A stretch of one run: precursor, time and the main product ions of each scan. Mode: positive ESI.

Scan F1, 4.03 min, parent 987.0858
n;mass/charge;Height
1;229.1639;8
2;245.1218;100
3;246.1252;12
4;342.1914;10
5;344.1927;4
6;355.1710;7
7;356.1565;4
8;373.1821;7
9;427.2832;3
10;455.2762;11
11;472.3026;6
12;549.2798;4
13;583.3373;35
14;584.3419;11
15;638.3640;4
16;751.4530;7
17;827.4496;24
18;828.4521;11

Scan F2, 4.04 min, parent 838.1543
n;mass/charge;Height
1;70.0735;6
2;226.1271;8
3;245.1217;100
4;246.1255;13
5;296.2050;7
6;340.1715;15
7;342.1912;14
8;427.2807;6
9;453.2571;16
10;455.2763;15
11;472.3040;7
12;583.3375;37
13;584.3399;14
14;638.3636;10
15;653.3762;17
16;654.3797;6
17;827.4468;17
18;828.4520;7

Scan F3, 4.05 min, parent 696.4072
n;mass/charge;Height
1;70.0731;21
2;120.0883;12
3;195.1207;12
4;197.1386;10
5;200.1477;50
6;217.1412;12
7;228.1423;12
8;229.1636;24
9;245.1222;100
10;246.1257;17
11;308.2067;13
12;342.1915;30
13;427.2815;10
14;455.2766;28
15;472.3030;12
16;583.3373;37
17;584.3405;18
18;638.3678;20

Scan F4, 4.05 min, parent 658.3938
n;mass/charge;Height
1;70.0725;19
2;120.0882;10
3;126.0630;10
4;183.1584;16
5;197.1367;12
6;211.1521;12
7;217.1418;12
8;227.1110;13
9;229.1633;25
10;245.1223;100
11;246.1243;14
12;342.1901;25
13;344.1908;16
14;455.2755;24
15;472.3029;11
16;583.3365;32
17;584.3381;14
18;638.3655;12

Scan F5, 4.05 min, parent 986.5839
n;mass/charge;Height
1;229.1629;6
2;230.1221;4
3;245.1218;100
4;246.1249;12
5;342.1917;11
6;344.1909;9
7;355.1710;7
8;356.1581;4
9;373.1815;6
10;455.2768;11
11;472.3027;7
12;555.3434;5
13;583.3366;34
14;584.3403;12
15;751.4520;7
16;827.4486;26
17;828.4508;12
18;829.4535;4

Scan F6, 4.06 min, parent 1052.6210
n;mass/charge;Height
1;245.1217;100
2;246.1251;11
3;342.1906;10
4;344.1906;5
5;355.1721;7
6;373.1813;9
7;455.2766;11
8;472.3043;6
9;583.3370;42
10;584.3392;14
11;638.3651;6
12;827.4476;49
13;828.4499;22
14;829.4554;6
15;865.4957;5
16;941.0314;7
17;941.5350;6
18;1032.6302;8

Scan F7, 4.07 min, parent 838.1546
n;mass/charge;Height
1;229.1634;17
2;230.1225;12
3;244.1376;9
4;245.1218;100
5;246.1258;11
6;340.1714;15
7;342.1913;15
8;344.1935;17
9;355.1716;8
10;453.2588;11
11;455.2768;15
12;583.3368;36
13;584.3403;14
14;638.3622;11
15;653.3760;12
16;821.4377;16
17;822.4372;9
18;827.4462;15

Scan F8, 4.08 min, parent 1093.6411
n;mass/charge;Height
1;199.1152;6
2;227.1111;18
3;229.1271;5
4;247.1376;5
5;342.1904;5
6;344.1918;100
7;345.1945;17
8;454.2394;5
9;455.2754;7
10;472.2519;8
11;583.3375;27
12;584.3406;9
13;638.3652;7
14;865.4964;7
15;926.5182;46
16;927.5209;22
17;928.5248;7
18;1032.6307;10

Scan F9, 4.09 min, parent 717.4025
n;mass/charge;Height
1;120.0876;8
2;140.1500;9
3;169.1410;16
4;197.1363;11
5;211.1513;7
6;227.1119;13
7;229.1621;34
8;244.1379;100
9;245.1228;26
10;253.2361;37
11;281.2315;66
12;344.1930;18
13;378.2851;20
14;409.2202;10
15;440.2624;19
16;455.2794;11
17;477.3552;23
18;583.3339;16

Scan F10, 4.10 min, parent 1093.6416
n;mass/charge;Height
1;199.1161;6
2;227.1111;20
3;229.1264;7
4;247.1371;5
5;342.1902;7
6;344.1911;100
7;345.1942;17
8;454.2404;6
9;455.2753;8
10;472.2520;9
11;583.3367;30
12;584.3400;10
13;638.3640;8
14;865.4960;7
15;926.5177;46
16;927.5206;21
17;928.5223;7
18;1032.6305;10

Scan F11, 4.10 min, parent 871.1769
n;mass/charge;Height
1;199.1162;16
2;226.1267;11
3;227.1112;30
4;229.1260;11
5;296.2057;10
6;340.1710;19
7;342.1911;15
8;344.1913;100
9;345.1948;18
10;453.2560;21
11;454.2485;8
12;455.2752;17
13;472.3018;8
14;583.3361;49
15;584.3384;16
16;638.3655;15
17;653.3755;31
18;654.3793;11

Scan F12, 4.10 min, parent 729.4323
n;mass/charge;Height
1;120.0889;18
2;183.1200;17
3;199.1154;32
4;200.1473;82
5;227.1103;46
6;228.1424;26
7;229.1252;23
8;229.1615;17
9;245.1332;23
10;308.2066;19
11;342.1903;44
12;344.1913;100
13;345.1936;17
14;455.2767;30
15;472.3026;19
16;583.3378;79
17;584.3381;23
18;638.3656;35

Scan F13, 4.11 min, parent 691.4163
n;mass/charge;Height
1;70.0734;39
2;120.0881;36
3;183.1560;32
4;199.1157;47
5;211.1518;41
6;217.1423;34
7;227.1109;68
8;229.1254;40
9;229.1618;61
10;244.1381;31
11;245.1376;56
12;285.2036;39
13;341.1919;35
14;342.1916;76
15;344.1911;100
16;455.2768;62
17;583.3360;98
18;584.3394;34

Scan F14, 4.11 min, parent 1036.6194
n;mass/charge;Height
1;199.1150;6
2;227.1106;20
3;229.1262;6
4;247.1373;5
5;342.1901;7
6;344.1915;100
7;345.1938;17
8;454.2399;5
9;455.2752;9
10;472.2507;8
11;472.3026;4
12;583.3359;27
13;584.3398;8
14;638.3644;4
15;751.4518;5
16;926.5174;27
17;927.5182;12
18;928.5246;4

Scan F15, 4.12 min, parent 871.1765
n;mass/charge;Height
1;199.1154;16
2;226.1272;11
3;227.1108;31
4;229.1259;9
5;296.2057;9
6;340.1707;18
7;342.1906;16
8;344.1911;100
9;345.1956;19
10;453.2560;21
11;454.2489;8
12;455.2762;18
13;583.3363;45
14;584.3388;16
15;635.3658;8
16;638.3641;16
17;653.3755;28
18;654.3782;13

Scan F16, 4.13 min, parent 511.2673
n;mass/charge;Height
1;70.0741;4
2;130.0726;13
3;227.1262;100
4;228.1296;19
5;229.1635;11
6;255.1214;92
7;256.1251;17
8;257.1291;2
9;283.1163;23
10;284.1173;4

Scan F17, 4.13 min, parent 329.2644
n;mass/charge;Height
1;70.0734;15
2;95.0951;10
3;112.0940;22
4;114.1085;11
5;115.0939;17
6;116.0782;48
7;130.1029;11
8;154.1668;14
9;155.1508;18
10;158.1003;87
11;172.1746;8
12;175.1266;100
13;176.1287;11
14;269.2336;8
15;270.2150;60
16;271.2198;11
17;312.2378;29
18;329.2652;85

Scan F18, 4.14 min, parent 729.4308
n;mass/charge;Height
1;70.0728;23
2;199.1156;29
3;200.1473;79
4;217.1415;21
5;227.1110;52
6;228.1414;22
7;229.1264;28
8;229.1628;43
9;245.1325;33
10;342.1919;37
11;344.1909;100
12;345.1930;22
13;427.2789;20
14;455.2748;33
15;472.3009;22
16;583.3368;87
17;584.3380;31
18;638.3672;36

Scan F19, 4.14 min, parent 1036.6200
n;mass/charge;Height
1;199.1158;6
2;227.1109;20
3;229.1265;6
4;247.1362;5
5;326.1800;4
6;342.1905;7
7;344.1909;100
8;345.1946;15
9;454.2396;5
10;455.2741;7
11;472.2513;8
12;472.3030;4
13;583.3370;28
14;584.3414;9
15;751.4495;7
16;926.5168;27
17;927.5192;14
18;928.5220;5

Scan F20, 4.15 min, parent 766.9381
n;mass/charge;Height
1;169.1413;36
2;197.1367;14
3;199.1158;15
4;227.1111;31
5;310.1490;36
6;342.1909;22
7;344.1916;84
8;345.1938;17
9;381.2237;49
10;409.2185;100
11;410.2211;24
12;455.2754;25
13;480.2935;23
14;508.2877;75
15;509.2919;24
16;583.3377;74
17;584.3400;28
18;607.3593;22

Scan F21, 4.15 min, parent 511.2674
n;mass/charge;Height
1;70.0737;6
2;120.0902;4
3;130.0728;15
4;158.0679;3
5;183.1548;3
6;227.1262;99
7;228.1293;17
8;229.1629;17
9;245.1242;3
10;255.1218;100
11;256.1252;18
12;283.1163;20
13;284.1177;3

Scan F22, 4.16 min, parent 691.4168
n;mass/charge;Height
1;70.0731;31
2;116.0786;29
3;120.0881;40
4;183.1564;68
5;199.1149;31
6;211.1520;82
7;217.1385;36
8;227.1108;54
9;229.1630;91
10;244.1386;36
11;245.1267;64
12;342.1888;49
13;344.1920;95
14;363.2103;32
15;427.2831;32
16;455.2782;36
17;583.3381;100
18;584.3397;41

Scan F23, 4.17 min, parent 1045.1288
n;mass/charge;Height
1;227.1110;19
2;229.1645;7
3;245.1223;51
4;246.1243;6
5;342.1906;10
6;344.1917;100
7;345.1950;19
8;455.2758;12
9;472.2510;9
10;472.3030;6
11;583.3380;43
12;584.3421;15
13;751.4466;7
14;827.4448;18
15;828.4488;7
16;926.5158;29
17;927.5212;15
18;1032.6302;7

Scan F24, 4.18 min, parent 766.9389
n;mass/charge;Height
1;169.1414;42
2;199.1151;22
3;227.1112;37
4;245.1353;17
5;310.1494;40
6;342.1906;24
7;344.1910;84
8;345.1953;17
9;381.2227;55
10;409.2186;100
11;410.2230;25
12;455.2751;29
13;480.2938;23
14;508.2884;75
15;509.2918;24
16;583.3362;72
17;584.3410;29
18;607.3577;22

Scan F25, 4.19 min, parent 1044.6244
n;mass/charge;Height
1;227.1109;19
2;229.1619;9
3;230.1214;6
4;245.1219;52
5;342.1931;9
6;344.1914;100
7;345.1955;17
8;455.2763;12
9;472.2515;7
10;472.3028;6
11;583.3361;40
12;584.3400;15
13;751.4533;7
14;827.4498;19
15;828.4563;6
16;926.5156;27
17;927.5195;17
18;1032.6292;7

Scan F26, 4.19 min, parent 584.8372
n;mass/charge;Height
1;70.0743;12
2;140.1510;15
3;183.1574;33
4;211.1507;24
5;213.0941;16
6;217.1432;16
7;229.1635;16
8;230.1216;100
9;231.1318;36
10;245.1317;11
11;259.1265;15
12;303.2163;60
13;304.2162;13
14;331.2102;50
15;337.2339;28
16;344.1939;11
17;365.2306;15
18;399.2128;28

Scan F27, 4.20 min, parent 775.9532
n;mass/charge;Height
1;70.0734;28
2;86.1031;21
3;169.1421;43
4;183.1585;22
5;227.1111;53
6;229.1638;57
7;244.1384;29
8;245.1246;64
9;296.1118;35
10;310.1488;34
11;324.1078;64
12;344.1907;100
13;381.2246;50
14;409.2195;97
15;455.2785;35
16;508.2880;62
17;509.2929;21
18;583.3379;62

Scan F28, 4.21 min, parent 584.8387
n;mass/charge;Height
1;70.0740;27
2;116.0787;27
3;140.1503;26
4;183.1581;52
5;204.1467;15
6;211.1517;39
7;213.0942;15
8;217.1422;17
9;229.1614;21
10;230.1217;100
11;231.1314;100
12;245.1334;20
13;259.1273;42
14;303.2155;59
15;331.2090;40
16;337.2323;22
17;365.2236;14
18;399.2116;20

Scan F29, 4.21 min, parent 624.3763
n;mass/charge;Height
1;229.1629;3
2;393.9805;2
3;476.0040;2
4;478.0000;4
5;540.0178;10
6;558.0297;4
7;622.0424;100

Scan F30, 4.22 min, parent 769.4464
n;mass/charge;Height
1;70.0732;23
2;169.1421;26
3;211.1546;23
4;227.1122;40
5;229.1638;46
6;230.1235;19
7;245.1230;100
8;310.1466;24
9;342.1896;24
10;344.1892;73
11;381.2235;29
12;409.2189;74
13;410.2210;21
14;455.2740;30
15;508.2868;50
16;509.2930;22
17;583.3369;79
18;584.3380;27

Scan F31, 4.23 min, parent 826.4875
n;mass/charge;Height
1;140.1506;13
2;211.1886;28
3;217.1411;15
4;227.1100;23
5;229.1637;12
6;239.1837;76
7;240.1862;11
8;245.1348;16
9;336.2372;22
10;344.1915;100
11;345.1935;19
12;455.3107;12
13;483.3077;31
14;484.3115;11
15;491.2643;10
16;588.3151;52
17;589.3207;24
18;826.4868;25

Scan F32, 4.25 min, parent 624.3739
n;mass/charge;Height
1;478.0012;4
2;540.0181;10
3;558.0287;3
4;622.0425;100

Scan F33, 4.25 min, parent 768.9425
n;mass/charge;Height
1;70.0740;24
2;169.1411;35
3;217.1408;20
4;227.1114;29
5;229.1618;71
6;230.1227;24
7;245.1244;42
8;310.1501;28
9;342.1898;33
10;344.1908;100
11;345.1944;21
12;381.2209;41
13;409.2185;75
14;410.2256;22
15;455.2772;38
16;508.2853;58
17;583.3379;69
18;584.3401;25

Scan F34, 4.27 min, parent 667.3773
n;mass/charge;Height
1;70.0734;12
2;86.1033;25
3;110.0791;16
4;116.0783;15
5;129.1088;10
6;183.1584;21
7;211.1526;13
8;212.1133;19
9;213.0938;20
10;215.1467;13
11;229.1629;100
12;230.1677;10
13;312.1649;10
14;326.1815;20
15;383.2379;12
16;455.2244;34
17;568.3038;15
18;639.3794;13

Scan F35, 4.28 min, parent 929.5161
n;mass/charge;Height
1;183.1571;13
2;211.1510;19
3;215.1484;13
4;227.1114;41
5;229.1634;89
6;230.1222;26
7;244.1365;19
8;245.1210;33
9;263.1446;12
10;326.2146;58
11;342.1910;17
12;344.1912;100
13;345.1944;17
14;383.2380;13
15;439.2989;16
16;583.3347;40
17;926.5187;22
18;927.5217;23

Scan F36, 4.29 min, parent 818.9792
n;mass/charge;Height
1;70.0737;9
2;183.1557;9
3;199.1158;24
4;211.1532;15
5;227.1112;43
6;229.1264;12
7;229.1620;29
8;245.1272;14
9;310.2205;13
10;342.1890;12
11;344.1909;100
12;345.1925;16
13;455.2794;12
14;583.3367;37
15;584.3372;13
16;611.3645;10
17;710.4359;26
18;711.4377;13

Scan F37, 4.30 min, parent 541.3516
n;mass/charge;Height
1;70.0735;13
2;72.0891;12
3;110.0792;11
4;116.0768;14
5;136.0854;10
6;138.1344;100
7;139.1386;9
8;155.0899;10
9;183.1578;14
10;188.1489;15
11;215.1464;14
12;217.1406;12
13;229.1612;39
14;285.2047;67
15;286.2073;24
16;313.1985;21
17;444.2937;16
18;541.3500;50

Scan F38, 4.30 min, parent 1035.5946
n;mass/charge;Height
1;229.1619;13
2;230.1215;9
3;245.1216;100
4;246.1265;12
5;342.1914;9
6;344.1906;41
7;373.1816;10
8;409.2560;9
9;455.2761;16
10;537.3149;10
11;583.3362;52
12;584.3384;20
13;638.3664;22
14;827.4437;40
15;828.4526;20
16;926.5129;13
17;1032.6305;19
18;1033.6356;10

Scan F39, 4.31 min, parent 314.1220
n;mass/charge;Height
1;140.0556;3
2;167.0673;36
3;168.0712;4
4;178.0679;4
5;185.0789;100
6;186.0821;10
7;195.0619;4
8;206.0625;6
9;213.0739;35
10;214.0753;2
11;250.1049;10
12;268.1135;8
13;273.1414;6
14;274.1467;2
15;314.1256;5

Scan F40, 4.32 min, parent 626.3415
n;mass/charge;Height
1;70.0736;4
2;116.0781;3
3;183.1575;12
4;211.1526;13
5;229.1628;22
6;273.1436;20
7;274.1469;4
8;301.1380;13
9;302.1417;4
10;326.2146;4
11;398.1931;5
12;457.0036;3
13;479.0045;3
14;541.0199;10
15;559.0343;3
16;622.0424;5
17;623.0440;100
18;624.0453;27

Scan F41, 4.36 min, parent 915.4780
n;mass/charge;Height
1;215.1491;15
2;217.1392;22
3;227.1126;28
4;229.1633;62
5;230.1221;24
6;244.1359;29
7;245.1240;35
8;328.1753;19
9;344.1924;100
10;345.1921;16
11;383.2382;19
12;554.2896;14
13;583.3342;21
14;584.3358;16
15;588.3113;25
16;897.4730;18
17;898.4832;11
18;915.4786;21

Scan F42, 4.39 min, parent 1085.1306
n;mass/charge;Height
1;227.1098;15
2;229.1622;7
3;342.1918;7
4;344.1912;100
5;345.1948;17
6;409.2531;7
7;455.2789;9
8;472.2522;9
9;537.3157;7
10;583.3361;38
11;584.3375;11
12;638.3661;22
13;848.4686;9
14;926.5143;34
15;927.5159;17
16;1032.6282;21
17;1033.6331;9
18;1083.5748;26

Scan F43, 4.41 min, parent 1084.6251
n;mass/charge;Height
1;227.1113;21
2;229.1616;15
3;245.1213;11
4;344.1910;100
5;345.1906;14
6;365.2277;10
7;380.1880;9
8;455.2786;7
9;472.2483;9
10;583.3371;44
11;584.3383;20
12;594.3306;8
13;638.3624;18
14;639.3700;10
15;823.4369;9
16;926.5142;46
17;927.5198;22
18;1032.6307;14

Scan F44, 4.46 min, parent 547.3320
n;mass/charge;Height
1;70.0732;23
2;86.1053;9
3;101.0776;12
4;120.0887;28
5;140.1495;29
6;183.1579;9
7;195.1191;15
8;209.0999;9
9;230.1244;12
10;239.2212;34
11;245.1229;100
12;246.1214;10
13;267.2142;16
14;342.1912;70
15;343.1978;11
16;427.2810;22
17;455.2737;31
18;456.2888;9

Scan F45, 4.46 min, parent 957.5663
n;mass/charge;Height
1;217.1463;8
2;229.1624;44
3;230.1205;11
4;245.1314;13
5;286.1842;12
6;303.2152;12
7;331.2097;52
8;332.2151;10
9;344.1913;17
10;383.2373;100
11;384.2421;23
12;399.2142;13
13;428.2624;13
14;575.3334;19
15;576.3357;13
16;627.3639;32
17;628.3585;8
18;957.5611;23

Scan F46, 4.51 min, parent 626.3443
n;mass/charge;Height
1;70.0729;4
2;116.0774;4
3;183.1580;14
4;211.1520;12
5;229.1619;8
6;263.1486;5
7;273.1428;15
8;274.1459;3
9;301.1393;8
10;326.2179;4
11;360.2005;6
12;398.1919;3
13;479.0006;4
14;541.0198;11
15;559.0344;4
16;622.0403;5
17;623.0441;100
18;624.0477;26

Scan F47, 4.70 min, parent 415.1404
n;mass/charge;Height
1;143.0538;3
2;171.0520;89
3;171.0891;3
4;172.0536;11
5;181.0733;12
6;182.0685;5
7;199.0834;100
8;200.0871;17
9;210.0892;4
10;239.1267;9
11;256.1040;15
12;257.1115;3

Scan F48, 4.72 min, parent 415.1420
n;mass/charge;Height
1;143.0560;5
2;171.0517;84
3;171.0886;3
4;172.0552;14
5;181.0715;10
6;182.0709;4
7;199.0831;100
8;200.0858;14
9;210.0862;3
10;211.0939;2
11;228.0746;2
12;239.1268;5
13;256.1053;14
14;257.1078;3

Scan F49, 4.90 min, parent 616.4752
n;mass/charge;Height
1;110.0808;12
2;117.0968;77
3;118.1011;12
4;166.0630;12
5;175.1403;61
6;183.1537;16
7;233.1833;39
8;291.9453;15
9;393.9795;41
10;413.9843;15
11;415.9777;31
12;455.9974;26
13;476.0012;28
14;477.9989;50
15;539.9583;10
16;540.0190;100
17;558.0294;47

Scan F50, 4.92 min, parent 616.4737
n;mass/charge;Height
1;117.0985;57
2;175.1416;29
3;217.1400;7
4;229.1604;8
5;233.1804;20
6;289.9484;12
7;331.9616;11
8;351.9654;13
9;352.9526;8
10;353.9608;11
11;393.9812;24
12;413.9837;18
13;415.9793;14
14;455.9949;18
15;476.0007;37
16;477.9998;41
17;540.0156;100
18;558.0234;39

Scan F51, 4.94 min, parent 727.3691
n;mass/charge;Height
1;70.0738;6
2;116.0774;11
3;183.1569;40
4;211.1512;42
5;212.1544;5
6;229.1616;13
7;261.0870;3
8;279.0940;3
9;307.0901;12
10;326.2162;24
11;327.2193;4
12;374.1707;100
13;375.1722;25
14;402.1655;38
15;403.1685;11
16;499.2213;6
17;500.2222;3
18;612.3005;3

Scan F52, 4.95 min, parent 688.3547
n;mass/charge;Height
1;70.0744;6
2;116.0790;11
3;183.1565;60
4;184.1606;17
5;211.1520;70
6;212.1522;14
7;229.1631;21
8;268.0783;27
9;269.0810;13
10;326.2142;22
11;327.2165;6
12;335.1580;100
13;336.1612;19
14;363.1540;80
15;364.1567;19
16;365.1586;5
17;460.2106;14
18;461.2098;7

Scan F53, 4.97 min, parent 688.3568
n;mass/charge;Height
1;70.0729;12
2;116.0779;14
3;183.1564;74
4;184.1600;9
5;211.1522;52
6;212.1555;14
7;229.1627;15
8;243.1424;5
9;268.0795;37
10;269.0840;6
11;326.2155;25
12;327.2163;5
13;335.1578;100
14;336.1610;18
15;363.1552;49
16;364.1575;16
17;460.2077;11
18;461.2086;3

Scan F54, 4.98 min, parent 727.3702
n;mass/charge;Height
1;116.0774;5
2;183.1564;36
3;184.1572;6
4;211.1518;33
5;212.1564;4
6;229.1629;12
7;244.1705;4
8;307.0922;15
9;308.0948;4
10;326.2156;24
11;327.2181;7
12;374.1702;100
13;375.1733;18
14;402.1639;57
15;403.1682;18
16;499.2171;8
17;500.2207;10
18;612.2910;4

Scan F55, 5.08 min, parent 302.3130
n;mass/charge;Height
1;70.0730;5
2;106.0926;6
3;284.3026;15
4;302.3142;100

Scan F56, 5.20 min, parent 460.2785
n;mass/charge;Height
1;107.0925;10
2;119.0921;100
3;120.0964;8
4;129.0627;10
5;133.0723;7
6;135.0872;48
7;136.0914;7
8;147.0710;5
9;159.0944;4
10;281.1432;5

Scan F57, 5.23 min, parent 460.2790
n;mass/charge;Height
1;86.1029;5
2;107.0928;21
3;111.0492;4
4;119.0926;100
5;120.0949;18
6;129.0625;7
7;135.0877;65
8;136.0914;4
9;229.1602;4
10;415.2181;6

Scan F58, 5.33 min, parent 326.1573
n;mass/charge;Height
1;167.0678;32
2;168.0746;3
3;185.0779;100
4;186.0807;11
5;195.0653;7
6;213.0727;37
7;262.1436;3
8;280.1529;46
9;281.1530;12
10;326.1580;4

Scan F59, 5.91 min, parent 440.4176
n;mass/charge;Height
1;85.0710;5
2;102.0990;13
3;123.1233;4
4;128.1142;3
5;184.1741;3
6;239.2401;3
7;283.2706;69
8;284.2732;15
9;300.2976;21
10;301.2970;4
11;340.3278;100
12;341.3325;23
13;342.3371;3
14;384.3611;4
15;440.4168;59

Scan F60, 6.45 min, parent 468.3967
n;mass/charge;Height
1;89.0660;19
2;102.0992;7
3;123.1236;9
4;133.0915;35
5;134.0950;6
6;177.1204;10
7;239.1538;6
8;283.1783;16
9;311.2982;48
10;312.3026;11
11;328.3278;12
12;329.3262;8
13;368.3580;100
14;369.3608;26
15;370.3616;4

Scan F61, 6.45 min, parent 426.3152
n;mass/charge;Height
1;89.0650;100
2;133.0921;89
3;177.1171;52
4;239.1537;76
5;299.2610;74
6;301.1174;66
7;327.2928;88
8;328.3027;49

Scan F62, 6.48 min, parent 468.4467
n;mass/charge;Height
1;85.0723;5
2;89.0677;10
3;102.0993;14
4;123.1226;5
5;133.0921;8
6;134.0977;4
7;177.1181;9
8;184.1759;4
9;283.1806;13
10;311.3008;67
11;312.3034;20
12;328.3222;22
13;329.3358;5
14;368.3577;100
15;369.3625;37
16;370.3677;4
17;412.3803;4
18;468.4474;59

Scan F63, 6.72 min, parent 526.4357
n;mass/charge;Height
1;89.0656;65
2;133.0915;100
3;151.1044;4
4;177.1172;34
5;195.1294;5
6;221.1469;6
7;239.1525;7
8;283.1792;10
9;327.2067;64
10;328.2115;15

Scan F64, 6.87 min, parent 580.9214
n;mass/charge;Height
1;115.0818;11
2;117.0957;21
3;123.1244;13
4;175.1381;17
5;311.2990;18
6;368.3574;100
7;369.3622;17

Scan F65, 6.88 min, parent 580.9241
n;mass/charge;Height
1;117.0966;30
2;311.2982;46
3;368.3527;100
4;369.3538;38

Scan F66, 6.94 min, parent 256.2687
n;mass/charge;Height
1;74.0648;4
2;88.0815;13
3;102.0962;4
4;130.1268;3
5;172.1798;3
6;256.2688;100

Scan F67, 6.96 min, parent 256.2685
n;mass/charge;Height
1;88.0818;8
2;102.0976;10
3;116.1119;2
4;256.2677;100

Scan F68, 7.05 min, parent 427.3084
n;mass/charge;Height
1;84.0866;8
2;299.2662;12
3;327.2873;8
4;425.2896;7
5;427.3071;100

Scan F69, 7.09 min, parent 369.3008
n;mass/charge;Height
1;73.0537;17
2;91.0626;7
3;149.0507;11
4;167.0589;9
5;225.0464;8
6;265.0233;4
7;267.0043;21
8;268.9835;19
9;281.0560;9
10;283.0349;11
11;285.0136;100
12;286.0132;17
13;299.0660;54
14;300.0686;8
15;301.0631;5
16;303.0277;8
17;355.0742;9
18;369.3013;19

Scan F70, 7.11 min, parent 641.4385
n;mass/charge;Height
1;81.0380;1
2;99.0848;1
3;117.0971;3
4;175.1403;6
5;186.1295;1
6;233.1846;1
7;255.1593;1
8;313.2027;2
9;331.2131;1
10;371.2418;2
11;389.2542;3
12;429.2836;1
13;447.2962;1
14;487.3269;1
15;621.4195;2
16;641.4397;100

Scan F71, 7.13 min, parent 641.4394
n;mass/charge;Height
1;115.0831;3
2;117.0964;7
3;133.0919;2
4;175.1386;5
5;233.1797;3
6;283.2699;2
7;641.4390;100

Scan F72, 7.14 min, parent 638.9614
n;mass/charge;Height
1;115.0820;40
2;117.0964;91
3;175.1366;100
4;313.2013;44
5;637.3888;77

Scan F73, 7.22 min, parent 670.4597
n;mass/charge;Height
1;115.0812;2
2;117.0956;5
3;157.1095;1
4;175.1382;3
5;186.1264;2
6;233.1795;2
7;255.1588;1
8;313.2099;1
9;355.0722;1
10;389.2583;2
11;447.2932;1
12;505.3335;2
13;621.4205;1
14;667.4590;3
15;667.7851;2
16;668.1318;2
17;668.4496;1
18;670.4595;100

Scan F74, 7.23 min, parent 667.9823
n;mass/charge;Height
1;99.0860;23
2;115.0798;18
3;117.0986;100
4;157.1217;27
5;175.1382;82
6;186.1295;18
7;233.1787;53
8;234.1858;19
9;255.1610;26
10;291.2208;29
11;313.2006;20
12;331.2133;28
13;355.0721;19
14;371.2416;18
15;389.2526;60
16;429.2877;25
17;447.2913;28
18;622.0359;19

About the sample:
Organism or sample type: Staphylococcus aureus
Mass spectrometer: maXis
Preparation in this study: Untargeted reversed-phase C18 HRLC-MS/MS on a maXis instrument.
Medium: RPMI
Method: RP-C18 untargeted LC-MS/MS, maXis
Title: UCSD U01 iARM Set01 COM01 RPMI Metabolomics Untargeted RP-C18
